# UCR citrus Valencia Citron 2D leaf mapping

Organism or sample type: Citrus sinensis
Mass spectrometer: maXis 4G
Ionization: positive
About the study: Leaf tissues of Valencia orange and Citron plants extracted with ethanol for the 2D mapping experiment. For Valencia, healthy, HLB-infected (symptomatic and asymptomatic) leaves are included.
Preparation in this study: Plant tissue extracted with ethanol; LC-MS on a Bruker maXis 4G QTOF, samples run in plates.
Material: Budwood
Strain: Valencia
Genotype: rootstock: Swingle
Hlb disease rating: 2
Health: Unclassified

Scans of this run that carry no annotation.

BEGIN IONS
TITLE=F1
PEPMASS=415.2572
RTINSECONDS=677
403.749 100
394.748 75
404.750 38
395.261 33
396.241 26
404.254 21
395.233 19
248.041 18
154.023 16
230.026 16
393.245 16
327.209 16
109.029 15
255.090 15
396.741 15
97.024 14
357.195 14
196.027 13
222.082 13
382.721 13
81.033 13
116.976 13
392.421 13
392.952 13
393.739 13
394.241 13
402.149 13
157.954 12
255.064 12
367.720 12
395.468 12
85.028 12
346.060 12
383.201 12
402.205 12
415.258 12
END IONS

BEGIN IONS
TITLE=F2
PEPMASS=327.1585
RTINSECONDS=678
327.163 100
262.897 38
261.894 33
271.100 27
263.888 17
279.896 16
285.115 16
297.114 16
272.101 15
243.885 15
253.903 12
183.081 12
90.976 11
211.076 11
142.128 11
233.897 11
238.882 11
258.875 10
302.889 10
239.067 9
214.061 9
284.292 9
205.050 8
294.256 8
241.049 8
265.893 8
116.957 8
229.884 7
230.861 7
234.904 7
241.088 7
210.887 7
240.076 7
284.907 7
305.893 7
229.049 6
END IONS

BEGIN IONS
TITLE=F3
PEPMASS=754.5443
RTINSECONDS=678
754.548 100
184.073 31
378.718 4
575.456 3
352.993 3
231.048 3
233.193 3
237.156 3
141.075 2
346.752 2
602.515 2
669.683 2
728.224 2
159.115 2
184.879 2
336.941 2
570.998 2
669.618 2
95.956 2
284.809 2
749.641 2
185.073 2
244.059 2
529.316 2
632.564 2
410.258 2
528.308 2
716.493 2
306.283 2
662.804 2
751.527 2
424.700 2
473.161 2
732.808 2
748.326 2
752.618 2
END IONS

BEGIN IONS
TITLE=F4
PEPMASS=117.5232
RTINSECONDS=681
94.942 100
112.953 86
END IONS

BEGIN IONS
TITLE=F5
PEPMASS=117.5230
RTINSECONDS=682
94.944 100
76.933 81
98.944 72
93.947 59
END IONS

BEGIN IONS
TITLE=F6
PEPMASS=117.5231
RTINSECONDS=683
76.936 100
94.947 95
115.964 28
END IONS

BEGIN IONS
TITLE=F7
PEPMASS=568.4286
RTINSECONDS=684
568.424 100
146.109 25
185.132 24
476.368 20
145.101 19
157.101 19
337.249 18
160.124 17
566.630 17
119.086 17
162.907 17
171.115 17
200.153 17
197.135 15
169.098 15
173.134 15
209.129 14
477.360 14
229.080 13
297.224 13
175.142 12
299.259 12
210.037 12
172.122 11
105.073 11
159.117 11
207.114 11
233.130 11
110.035 10
184.122 10
189.129 10
213.162 10
223.163 10
283.204 10
122.100 10
159.079 10
END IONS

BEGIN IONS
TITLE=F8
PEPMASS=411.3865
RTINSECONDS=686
109.102 100
127.114 38
110.106 30
393.369 24
85.106 8
82.944 8
99.116 8
388.846 7
175.960 7
250.258 7
243.946 6
345.804 6
388.007 6
169.190 6
286.885 5
392.390 5
372.737 5
267.267 5
END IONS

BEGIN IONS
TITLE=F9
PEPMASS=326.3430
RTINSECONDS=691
326.340 100
284.295 36
261.898 33
279.904 29
263.889 16
262.899 15
241.048 12
231.068 12
284.914 12
233.899 11
285.109 11
285.297 11
281.901 10
255.020 10
229.048 9
199.075 9
240.850 8
80.951 8
160.143 8
253.919 7
271.101 7
302.918 7
243.891 7
285.918 7
228.107 7
240.079 7
285.231 7
187.077 7
191.068 7
238.870 7
297.110 6
126.967 6
117.078 6
284.227 6
291.027 6
186.897 5
END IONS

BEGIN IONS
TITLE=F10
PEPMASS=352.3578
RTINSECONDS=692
352.354 100
222.051 9
83.073 8
325.794 7
350.186 7
100.077 6
264.809 6
350.815 6
291.192 5
300.835 5
END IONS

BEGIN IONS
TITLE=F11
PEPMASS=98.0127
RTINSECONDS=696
88.008 100
88.097 89
74.938 65
END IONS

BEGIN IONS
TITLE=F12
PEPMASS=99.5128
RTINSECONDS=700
99.512 100
97.009 91
88.033 19
END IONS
